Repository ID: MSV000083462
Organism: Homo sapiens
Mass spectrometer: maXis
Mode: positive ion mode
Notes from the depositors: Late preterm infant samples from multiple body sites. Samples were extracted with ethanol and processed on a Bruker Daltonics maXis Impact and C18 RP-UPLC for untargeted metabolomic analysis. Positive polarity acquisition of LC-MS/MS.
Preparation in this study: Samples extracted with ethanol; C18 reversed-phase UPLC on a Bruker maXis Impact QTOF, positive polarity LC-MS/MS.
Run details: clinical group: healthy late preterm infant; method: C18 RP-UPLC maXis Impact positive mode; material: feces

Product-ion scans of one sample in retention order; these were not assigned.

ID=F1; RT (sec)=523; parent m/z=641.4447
641.447 | 100
639.394 | 10
637.939 | 5
325.194 | 6
305.162 | 9
133.087 | 5
117.092 | 10
115.077 | 13
99.082 | 5
$$$$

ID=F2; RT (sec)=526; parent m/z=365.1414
365.143 | 100
243.101 | 14
173.134 | 4
159.117 | 4
149.024 | 5
105.036 | 5
91.057 | 4
$$$$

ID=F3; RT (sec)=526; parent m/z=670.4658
670.469 | 100
668.630 | 1
667.461 | 1
650.634 | 1
621.434 | 2
505.338 | 1
447.300 | 2
390.253 | 1
389.257 | 2
283.266 | 1
280.270 | 3
264.270 | 1
262.256 | 1
255.162 | 1
233.177 | 2
186.125 | 2
175.135 | 3
157.108 | 2
149.068 | 1
117.092 | 3
115.075 | 1
$$$$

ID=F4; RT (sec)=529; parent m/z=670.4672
670.468 | 100
668.531 | 1
667.467 | 1
650.620 | 1
632.601 | 1
621.426 | 1
563.386 | 1
506.353 | 1
505.341 | 2
447.302 | 2
389.255 | 2
371.247 | 1
331.210 | 1
280.267 | 1
255.162 | 1
233.176 | 1
186.128 | 1
175.135 | 2
157.124 | 1
149.063 | 1
117.094 | 2
99.083 | 1
$$$$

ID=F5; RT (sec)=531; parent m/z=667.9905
650.618 | 18
621.433 | 46
563.391 | 35
561.377 | 14
505.343 | 56
448.300 | 17
447.298 | 53
407.208 | 15
390.257 | 14
389.257 | 75
371.247 | 28
337.105 | 14
331.210 | 23
264.273 | 14
255.157 | 14
233.178 | 30
186.126 | 45
175.136 | 59
157.107 | 41
117.093 | 100
115.077 | 38
99.082 | 19
$$$$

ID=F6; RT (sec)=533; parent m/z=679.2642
367.146 | 3
366.143 | 21
365.141 | 100
338.112 | 9
337.109 | 43
$$$$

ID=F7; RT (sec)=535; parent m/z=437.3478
437.347 | 100
435.279 | 2
423.364 | 2
419.331 | 2
287.240 | 3
173.135 | 2
169.027 | 3
$$$$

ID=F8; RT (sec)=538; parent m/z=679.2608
641.195 | 3
367.144 | 3
366.143 | 21
365.141 | 100
338.113 | 7
337.109 | 37
175.135 | 4
117.092 | 4
$$$$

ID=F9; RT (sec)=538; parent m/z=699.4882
699.488 | 25
185.079 | 3
184.076 | 100
$$$$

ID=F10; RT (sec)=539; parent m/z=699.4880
699.488 | 39
185.078 | 2
184.076 | 100
$$$$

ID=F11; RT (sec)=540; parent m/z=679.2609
677.473 | 2
367.152 | 3
366.145 | 23
365.141 | 100
338.111 | 8
337.109 | 51
233.178 | 3
175.136 | 8
157.124 | 5
137.109 | 2
117.092 | 9
115.077 | 4
108.087 | 6
99.083 | 4
87.045 | 6
$$$$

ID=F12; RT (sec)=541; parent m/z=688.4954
680.471 | 19
679.467 | 32
621.424 | 42
563.385 | 52
506.345 | 23
505.340 | 69
448.303 | 22
447.297 | 88
389.256 | 83
331.213 | 29
313.202 | 36
233.177 | 45
186.127 | 17
184.076 | 36
175.135 | 87
157.124 | 30
157.106 | 31
117.093 | 100
115.077 | 25
108.087 | 20
99.082 | 27
87.046 | 22
$$$$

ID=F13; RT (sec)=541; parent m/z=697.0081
679.470 | 34
621.425 | 61
564.391 | 26
563.384 | 68
506.342 | 31
505.345 | 91
447.299 | 83
390.260 | 24
389.258 | 90
371.243 | 28
331.215 | 30
313.202 | 36
233.178 | 64
215.148 | 24
186.126 | 58
184.076 | 35
175.134 | 100
157.124 | 35
157.106 | 36
117.093 | 81
115.077 | 24
99.081 | 25
$$$$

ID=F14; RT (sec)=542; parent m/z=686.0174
680.474 | 18
679.471 | 34
621.426 | 44
564.382 | 15
563.387 | 51
505.341 | 53
448.303 | 16
447.299 | 87
390.262 | 19
389.257 | 61
331.211 | 21
313.201 | 29
255.161 | 17
233.179 | 51
186.125 | 15
175.135 | 71
157.124 | 29
157.106 | 15
117.092 | 100
115.077 | 45
108.087 | 27
99.082 | 22
$$$$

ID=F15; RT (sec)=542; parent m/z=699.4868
699.487 | 100
679.465 | 2
621.426 | 2
563.384 | 2
505.341 | 3
447.298 | 4
389.258 | 3
233.177 | 2
185.078 | 2
184.075 | 82
175.134 | 4
117.092 | 4
$$$$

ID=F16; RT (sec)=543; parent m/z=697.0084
680.480 | 17
679.463 | 39
622.432 | 24
621.426 | 56
564.385 | 23
563.380 | 52
561.363 | 17
506.348 | 21
505.339 | 61
448.300 | 18
447.297 | 91
389.255 | 85
331.213 | 47
313.201 | 26
233.178 | 53
186.128 | 38
184.074 | 39
175.136 | 98
157.124 | 29
157.105 | 43
117.092 | 100
115.075 | 18
$$$$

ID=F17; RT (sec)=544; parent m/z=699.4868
699.487 | 97
621.425 | 2
563.381 | 3
505.338 | 4
447.299 | 3
389.255 | 2
185.078 | 3
184.075 | 100
175.135 | 2
117.092 | 3
$$$$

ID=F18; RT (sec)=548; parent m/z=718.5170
679.474 | 16
621.433 | 10
563.382 | 11
538.528 | 10
525.357 | 12
505.337 | 18
496.844 | 10
496.336 | 18
467.817 | 11
467.315 | 19
447.300 | 17
438.798 | 14
438.295 | 18
409.772 | 10
409.272 | 15
389.257 | 11
380.256 | 9
313.199 | 9
215.149 | 10
184.075 | 100
175.134 | 20
117.091 | 24
$$$$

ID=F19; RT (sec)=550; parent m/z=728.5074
728.508 | 100
726.511 | 8
726.176 | 14
725.842 | 20
725.506 | 25
724.976 | 6
679.463 | 2
666.491 | 3
621.426 | 2
542.495 | 3
505.346 | 2
447.297 | 4
389.256 | 2
371.243 | 2
361.275 | 2
233.174 | 2
186.128 | 2
185.077 | 2
184.076 | 41
175.134 | 4
146.983 | 2
117.093 | 5
$$$$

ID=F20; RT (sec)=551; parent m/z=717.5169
679.465 | 25
621.424 | 31
563.382 | 32
506.343 | 12
505.340 | 39
467.312 | 26
447.299 | 45
438.795 | 12
438.295 | 18
409.275 | 16
389.255 | 42
380.252 | 12
331.213 | 12
313.205 | 18
233.175 | 22
186.128 | 17
184.076 | 100
175.135 | 44
157.122 | 12
157.103 | 21
117.092 | 76
115.075 | 13
$$$$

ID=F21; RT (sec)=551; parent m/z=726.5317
724.980 | 37
724.476 | 40
723.403 | 12
679.470 | 12
668.504 | 9
622.427 | 8
621.433 | 14
621.330 | 12
563.386 | 15
544.513 | 8
506.345 | 9
505.340 | 12
447.297 | 18
389.258 | 18
361.282 | 13
233.177 | 12
186.125 | 11
184.075 | 100
175.134 | 16
157.125 | 10
146.983 | 7
117.093 | 15
$$$$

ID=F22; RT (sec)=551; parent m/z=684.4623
684.465 | 100
682.645 | 3
681.445 | 8
680.949 | 9
679.464 | 2
665.638 | 6
664.632 | 13
661.966 | 3
646.621 | 4
641.197 | 3
367.147 | 4
366.143 | 7
365.137 | 4
338.113 | 5
337.109 | 3
300.293 | 6
283.286 | 3
282.282 | 16
265.254 | 3
264.271 | 9
117.091 | 3
87.046 | 4
$$$$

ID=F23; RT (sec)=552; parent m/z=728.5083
728.508 | 100
726.851 | 1
726.511 | 3
726.174 | 7
725.845 | 9
725.507 | 9
724.980 | 2
679.467 | 2
621.423 | 2
563.381 | 2
506.344 | 1
505.341 | 3
447.298 | 3
389.255 | 2
331.212 | 2
313.202 | 1
233.180 | 1
186.125 | 2
184.075 | 13
175.134 | 3
157.105 | 1
117.092 | 3
$$$$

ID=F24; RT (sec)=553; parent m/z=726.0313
724.474 | 78
724.398 | 20
723.405 | 23
679.471 | 33
668.508 | 23
666.484 | 20
621.423 | 41
563.378 | 51
506.341 | 29
505.341 | 54
448.302 | 25
447.297 | 61
389.257 | 50
361.277 | 24
313.203 | 28
233.177 | 26
186.126 | 48
184.075 | 100
175.133 | 65
157.125 | 27
157.103 | 25
117.092 | 78
$$$$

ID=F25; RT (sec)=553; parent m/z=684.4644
684.463 | 100
681.962 | 3
681.452 | 7
680.950 | 9
679.470 | 3
666.634 | 2
665.636 | 7
664.629 | 11
662.464 | 3
646.615 | 3
621.421 | 3
367.143 | 6
366.144 | 7
365.141 | 6
338.117 | 4
337.108 | 4
300.289 | 6
283.283 | 3
282.282 | 12
264.271 | 7
203.132 | 3
87.044 | 4
$$$$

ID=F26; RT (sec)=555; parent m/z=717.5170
679.470 | 37
621.424 | 45
563.381 | 52
506.343 | 18
505.339 | 64
448.299 | 20
447.299 | 71
445.281 | 17
390.260 | 18
389.256 | 81
371.244 | 18
331.214 | 26
313.204 | 26
233.177 | 31
186.125 | 19
184.075 | 85
175.135 | 73
157.123 | 29
157.106 | 31
117.092 | 100
115.076 | 29
99.082 | 21
$$$$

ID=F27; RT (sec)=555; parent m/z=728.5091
728.508 | 100
726.844 | 1
726.510 | 3
726.177 | 6
725.841 | 8
725.507 | 7
679.469 | 2
621.426 | 3
563.384 | 3
506.343 | 1
505.341 | 3
447.298 | 3
389.257 | 3
337.109 | 2
331.212 | 1
233.179 | 1
186.126 | 2
184.076 | 9
175.134 | 2
157.106 | 2
117.092 | 3
115.077 | 1
$$$$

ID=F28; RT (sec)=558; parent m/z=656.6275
656.626 | 15
640.614 | 4
639.624 | 41
638.618 | 100
621.617 | 10
620.602 | 20
602.598 | 6
428.380 | 4
356.362 | 8
339.117 | 16
338.350 | 4
338.110 | 18
337.109 | 17
318.303 | 9
301.298 | 8
300.293 | 45
283.288 | 14
282.283 | 87
270.279 | 5
265.258 | 15
264.273 | 43
252.270 | 13
$$$$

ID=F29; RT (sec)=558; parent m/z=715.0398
713.481 | 32
679.471 | 27
621.426 | 42
563.383 | 44
505.340 | 52
503.326 | 20
447.298 | 67
445.283 | 22
389.253 | 41
371.246 | 18
331.212 | 32
313.203 | 18
233.178 | 34
186.125 | 18
184.075 | 100
175.134 | 54
157.123 | 24
157.105 | 21
117.092 | 82
115.076 | 54
108.087 | 22
99.082 | 23
$$$$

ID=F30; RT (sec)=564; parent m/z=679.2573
677.469 | 4
367.146 | 2
366.141 | 18
365.139 | 100
338.111 | 10
337.109 | 46
282.279 | 3
264.269 | 2
243.102 | 2
184.075 | 2
$$$$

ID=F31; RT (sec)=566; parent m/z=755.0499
738.512 | 26
737.510 | 42
679.469 | 55
621.425 | 67
564.383 | 22
563.384 | 72
506.346 | 27
505.339 | 93
448.301 | 23
447.296 | 81
389.255 | 77
331.211 | 37
313.201 | 35
233.178 | 41
215.147 | 24
186.126 | 55
184.076 | 100
175.135 | 87
157.124 | 33
157.104 | 41
117.092 | 90
99.082 | 23
$$$$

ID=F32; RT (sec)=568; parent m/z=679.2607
677.466 | 5
367.144 | 4
366.142 | 24
365.140 | 100
339.114 | 2
338.111 | 10
337.109 | 48
282.285 | 3
264.268 | 4
138.059 | 3
$$$$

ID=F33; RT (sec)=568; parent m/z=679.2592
677.460 | 3
367.144 | 3
366.143 | 21
365.139 | 100
338.110 | 11
337.108 | 50
282.282 | 3
264.271 | 3
138.055 | 2
$$$$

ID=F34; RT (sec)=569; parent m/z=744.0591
742.506 | 35
737.512 | 41
679.470 | 41
621.427 | 53
564.384 | 22
563.382 | 73
505.340 | 77
503.326 | 26
447.298 | 96
389.255 | 73
387.238 | 22
331.214 | 34
313.200 | 30
233.177 | 59
186.125 | 34
184.074 | 35
175.135 | 94
157.124 | 32
157.105 | 24
117.092 | 100
115.076 | 55
99.082 | 28
$$$$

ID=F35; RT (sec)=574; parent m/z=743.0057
743.005 | 100
741.501 | 5
737.503 | 3
719.501 | 2
679.461 | 3
621.433 | 5
563.388 | 3
505.338 | 3
475.286 | 2
447.293 | 3
389.251 | 5
282.281 | 2
233.177 | 3
229.143 | 2
200.122 | 4
186.124 | 2
184.075 | 7
175.136 | 4
157.126 | 6
117.093 | 4
115.078 | 3
87.045 | 6
$$$$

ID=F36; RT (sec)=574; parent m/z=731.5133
729.571 | 11
728.503 | 8
679.469 | 10
649.434 | 9
591.380 | 8
533.332 | 9
475.292 | 20
418.251 | 8
417.243 | 22
359.206 | 9
341.196 | 9
233.174 | 10
203.130 | 13
185.076 | 14
184.075 | 100
175.134 | 19
157.122 | 12
117.092 | 18
115.075 | 17
108.087 | 9
99.081 | 13
87.045 | 39
$$$$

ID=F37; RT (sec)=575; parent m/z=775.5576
737.512 | 38
680.467 | 20
679.465 | 42
621.428 | 42
564.386 | 22
563.382 | 60
505.339 | 67
448.303 | 17
447.296 | 82
389.254 | 58
371.244 | 21
331.210 | 22
313.202 | 34
233.176 | 43
186.126 | 24
184.076 | 49
175.135 | 79
157.123 | 40
157.106 | 31
117.092 | 100
115.077 | 26
99.080 | 23
$$$$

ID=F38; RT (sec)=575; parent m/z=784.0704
737.502 | 18
679.467 | 21
622.427 | 10
621.425 | 22
564.382 | 8
563.381 | 34
522.531 | 10
505.340 | 22
447.297 | 30
390.256 | 8
389.253 | 29
331.208 | 10
313.202 | 10
233.176 | 19
215.147 | 8
186.126 | 19
184.075 | 100
175.133 | 21
157.122 | 13
157.105 | 14
117.092 | 36
99.081 | 8
$$$$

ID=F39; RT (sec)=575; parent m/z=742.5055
742.505 | 100
740.574 | 2
737.519 | 4
720.512 | 2
720.007 | 2
719.494 | 3
680.459 | 2
621.424 | 2
563.381 | 5
505.347 | 3
475.290 | 2
447.296 | 3
417.251 | 2
200.123 | 3
186.124 | 2
184.076 | 12
175.135 | 3
117.091 | 4
115.077 | 3
99.083 | 2
87.045 | 5
81.030 | 2
$$$$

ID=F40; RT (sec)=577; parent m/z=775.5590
738.510 | 21
737.510 | 42
679.465 | 47
621.423 | 47
564.385 | 20
563.382 | 61
506.343 | 22
505.340 | 66
448.299 | 24
447.296 | 84
389.255 | 61
331.213 | 23
313.200 | 27
233.177 | 48
186.125 | 36
184.075 | 30
175.135 | 88
157.123 | 45
157.106 | 29
117.092 | 100
115.077 | 31
99.082 | 26
$$$$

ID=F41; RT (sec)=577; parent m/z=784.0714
737.511 | 19
680.472 | 8
679.469 | 21
621.422 | 28
564.384 | 12
563.383 | 28
506.346 | 11
505.340 | 31
447.299 | 37
389.255 | 23
331.213 | 12
313.200 | 9
233.177 | 21
215.151 | 8
186.125 | 24
184.075 | 100
175.133 | 29
157.123 | 17
157.105 | 20
117.092 | 41
115.076 | 9
99.081 | 9
$$$$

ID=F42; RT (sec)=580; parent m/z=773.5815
772.028 | 56
771.526 | 52
738.518 | 26
737.509 | 52
679.466 | 75
621.423 | 76
563.382 | 83
506.342 | 31
505.341 | 100
448.299 | 27
447.297 | 99
389.255 | 98
331.212 | 44
313.201 | 36
233.178 | 48
186.126 | 46
175.134 | 81
157.123 | 45
157.106 | 35
117.092 | 97
115.076 | 65
99.081 | 32
$$$$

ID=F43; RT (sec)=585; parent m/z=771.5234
771.526 | 100
737.507 | 6
679.467 | 5
621.422 | 7
563.382 | 4
533.340 | 2
505.337 | 6
475.291 | 2
447.292 | 4
390.262 | 2
389.250 | 4
291.217 | 2
233.177 | 2
200.120 | 4
186.124 | 2
184.074 | 10
175.134 | 6
157.124 | 3
117.091 | 5
115.077 | 3
108.088 | 2
87.045 | 7
$$$$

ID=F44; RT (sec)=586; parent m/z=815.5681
815.569 | 100
795.554 | 1
738.516 | 2
737.510 | 3
680.470 | 2
679.465 | 3
622.424 | 2
621.422 | 5
563.378 | 5
506.340 | 2
505.340 | 5
447.299 | 5
389.253 | 4
313.201 | 2
291.220 | 2
233.178 | 1
215.150 | 1
186.126 | 5
184.075 | 2
175.132 | 3
157.106 | 3
117.092 | 7
$$$$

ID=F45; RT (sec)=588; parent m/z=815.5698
815.570 | 100
795.555 | 2
737.507 | 3
680.470 | 2
679.466 | 3
622.430 | 1
621.426 | 5
564.385 | 1
563.383 | 5
506.342 | 2
505.339 | 5
447.296 | 5
389.253 | 4
331.212 | 2
233.175 | 2
186.126 | 5
175.134 | 3
157.123 | 2
157.103 | 3
117.092 | 4
115.077 | 1
99.081 | 2
$$$$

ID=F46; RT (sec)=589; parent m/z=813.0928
795.548 | 27
737.510 | 58
680.471 | 37
679.466 | 69
622.425 | 27
621.421 | 96
564.386 | 34
563.379 | 93
505.337 | 89
447.297 | 90
389.254 | 75
313.204 | 33
244.166 | 33
233.178 | 60
215.149 | 33
186.125 | 65
175.135 | 95
157.122 | 38
157.106 | 48
117.091 | 100
115.077 | 31
99.081 | 30
$$$$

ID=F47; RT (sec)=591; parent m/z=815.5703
815.570 | 100
795.553 | 2
738.516 | 2
737.508 | 3
679.466 | 5
622.425 | 1
621.426 | 4
564.388 | 2
563.380 | 5
506.343 | 2
505.342 | 4
447.298 | 6
389.255 | 4
331.210 | 2
244.169 | 2
233.177 | 2
215.147 | 2
186.126 | 3
175.134 | 4
157.124 | 2
157.105 | 3
117.092 | 4
$$$$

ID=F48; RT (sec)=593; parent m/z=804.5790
801.553 | 22
801.046 | 44
795.548 | 32
738.508 | 22
737.508 | 37
680.472 | 21
679.465 | 54
621.424 | 61
563.382 | 65
505.338 | 68
448.301 | 21
447.296 | 82
389.255 | 63
331.211 | 25
233.177 | 46
186.125 | 33
175.134 | 76
157.124 | 40
157.105 | 31
117.092 | 100
115.077 | 46
99.081 | 33
$$$$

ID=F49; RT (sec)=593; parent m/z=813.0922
795.549 | 35
737.507 | 55
680.469 | 24
679.466 | 54
622.430 | 30
621.425 | 67
564.382 | 27
563.383 | 88
505.339 | 88
448.298 | 28
447.297 | 100
389.254 | 83
244.167 | 22
233.177 | 39
215.146 | 31
186.124 | 44
175.134 | 85
157.123 | 55
157.105 | 54
117.092 | 65
115.076 | 30
99.082 | 34
$$$$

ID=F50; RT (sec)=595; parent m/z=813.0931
795.551 | 33
737.507 | 62
679.464 | 74
622.436 | 31
621.426 | 69
564.384 | 32
563.380 | 72
505.339 | 100
448.299 | 30
447.294 | 96
445.282 | 29
389.253 | 51
331.211 | 39
233.177 | 44
215.146 | 44
186.126 | 57
175.135 | 87
157.123 | 48
157.105 | 49
117.092 | 97
115.074 | 40
87.045 | 31
$$$$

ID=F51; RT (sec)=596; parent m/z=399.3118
399.310 | 100
396.451 | 11
184.075 | 6
175.145 | 5
163.078 | 6
105.034 | 5
$$$$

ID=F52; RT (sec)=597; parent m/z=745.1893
745.186 | 100
737.505 | 7
679.465 | 8
621.427 | 12
583.399 | 6
564.381 | 7
563.380 | 8
554.380 | 6
525.357 | 8
505.343 | 8
496.836 | 6
496.333 | 9
467.312 | 15
447.299 | 9
438.794 | 7
438.290 | 13
409.269 | 11
380.246 | 6
186.125 | 5
175.136 | 9
117.091 | 12
99.081 | 5
$$$$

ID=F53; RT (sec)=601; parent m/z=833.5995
795.554 | 35
738.508 | 21
737.507 | 48
680.470 | 21
679.467 | 55
622.431 | 23
621.423 | 62
563.379 | 62
505.339 | 68
447.296 | 71
389.254 | 55
331.211 | 23
313.202 | 25
291.217 | 22
233.177 | 54
186.125 | 36
175.134 | 96
157.124 | 41
157.105 | 31
117.092 | 100
115.076 | 42
99.082 | 24
$$$$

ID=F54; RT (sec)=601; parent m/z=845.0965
845.093 | 100
843.580 | 5
795.555 | 3
737.508 | 5
680.470 | 2
679.466 | 5
622.424 | 2
621.422 | 5
564.385 | 2
563.380 | 6
505.339 | 8
447.297 | 7
389.254 | 6
331.210 | 2
233.178 | 2
215.148 | 2
186.125 | 3
175.134 | 3
157.124 | 2
157.105 | 3
117.092 | 4
115.077 | 2
$$$$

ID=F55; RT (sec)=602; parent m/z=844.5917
844.590 | 100
795.548 | 2
738.522 | 2
737.508 | 4
680.472 | 2
679.466 | 5
621.423 | 6
564.389 | 2
563.380 | 7
506.343 | 2
505.340 | 6
447.296 | 6
389.252 | 5
331.211 | 3
313.199 | 2
233.176 | 3
215.147 | 3
186.125 | 4
175.134 | 5
157.123 | 3
157.104 | 3
117.092 | 5
$$$$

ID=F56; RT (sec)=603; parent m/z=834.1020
795.549 | 26
737.509 | 41
680.469 | 17
679.465 | 51
622.431 | 19
621.423 | 57
564.386 | 16
563.381 | 48
506.346 | 19
505.338 | 54
448.299 | 20
447.294 | 63
389.253 | 56
331.212 | 21
313.198 | 17
233.176 | 43
186.126 | 35
175.134 | 71
157.123 | 41
117.092 | 100
115.076 | 31
99.081 | 26
$$$$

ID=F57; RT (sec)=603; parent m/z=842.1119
796.557 | 23
795.549 | 43
738.506 | 31
737.502 | 50
680.466 | 26
679.466 | 71
622.426 | 35
621.424 | 89
564.382 | 27
563.380 | 79
506.342 | 26
505.336 | 81
447.297 | 100
389.255 | 82
244.166 | 24
233.176 | 45
186.125 | 69
175.134 | 94
157.122 | 51
157.104 | 53
117.092 | 73
99.082 | 37
$$$$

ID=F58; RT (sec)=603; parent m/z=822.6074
425.310 | 8
367.272 | 15
309.230 | 16
291.217 | 19
233.174 | 42
215.164 | 8
204.155 | 9
195.149 | 8
176.138 | 10
175.134 | 86
173.119 | 11
166.129 | 26
159.139 | 9
158.128 | 8
157.123 | 55
137.108 | 28
117.092 | 100
115.075 | 55
108.087 | 90
101.097 | 10
99.081 | 29
87.044 | 26
$$$$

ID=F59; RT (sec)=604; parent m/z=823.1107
483.358 | 7
425.314 | 10
367.275 | 8
349.262 | 6
309.232 | 15
291.214 | 16
251.188 | 8
233.176 | 40
215.167 | 12
204.154 | 13
184.078 | 6
176.137 | 13
175.133 | 99
166.129 | 17
157.124 | 44
137.107 | 30
133.088 | 6
117.092 | 100
115.076 | 75
108.087 | 75
99.082 | 20
87.045 | 50
$$$$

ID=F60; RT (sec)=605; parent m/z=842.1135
795.546 | 45
737.509 | 62
680.468 | 25
679.461 | 71
622.430 | 26
621.424 | 89
563.379 | 78
506.343 | 24
505.340 | 78
448.297 | 25
447.297 | 100
389.253 | 59
313.203 | 24
244.164 | 26
233.176 | 56
215.146 | 24
186.126 | 56
175.134 | 92
157.124 | 55
157.104 | 23
117.092 | 91
115.077 | 28
$$$$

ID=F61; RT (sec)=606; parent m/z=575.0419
571.727 | 10
563.379 | 10
505.336 | 12
483.238 | 7
481.231 | 7
447.295 | 8
423.189 | 10
365.146 | 13
307.108 | 12
282.283 | 18
265.275 | 14
264.270 | 100
252.265 | 7
249.062 | 17
247.049 | 15
237.242 | 6
236.239 | 26
209.032 | 11
203.095 | 10
191.021 | 6
175.072 | 9
174.075 | 19
$$$$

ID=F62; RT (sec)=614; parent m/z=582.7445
505.336 | 20
496.337 | 14
467.815 | 20
467.314 | 24
448.298 | 15
447.297 | 39
438.290 | 35
429.283 | 16
409.765 | 12
409.274 | 14
389.255 | 39
380.250 | 21
351.226 | 17
331.208 | 18
313.201 | 13
299.141 | 100
286.131 | 17
175.134 | 16
157.123 | 15
157.104 | 15
117.091 | 31
99.080 | 14
$$$$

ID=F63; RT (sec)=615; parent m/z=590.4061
590.406 | 100
563.381 | 6
505.337 | 9
481.231 | 5
447.297 | 6
389.253 | 6
365.152 | 5
331.211 | 5
307.107 | 4
282.282 | 5
264.269 | 24
249.063 | 9
247.047 | 6
236.238 | 8
233.115 | 6
232.115 | 10
209.033 | 6
203.093 | 8
175.072 | 6
174.073 | 12
155.080 | 6
117.092 | 6
$$$$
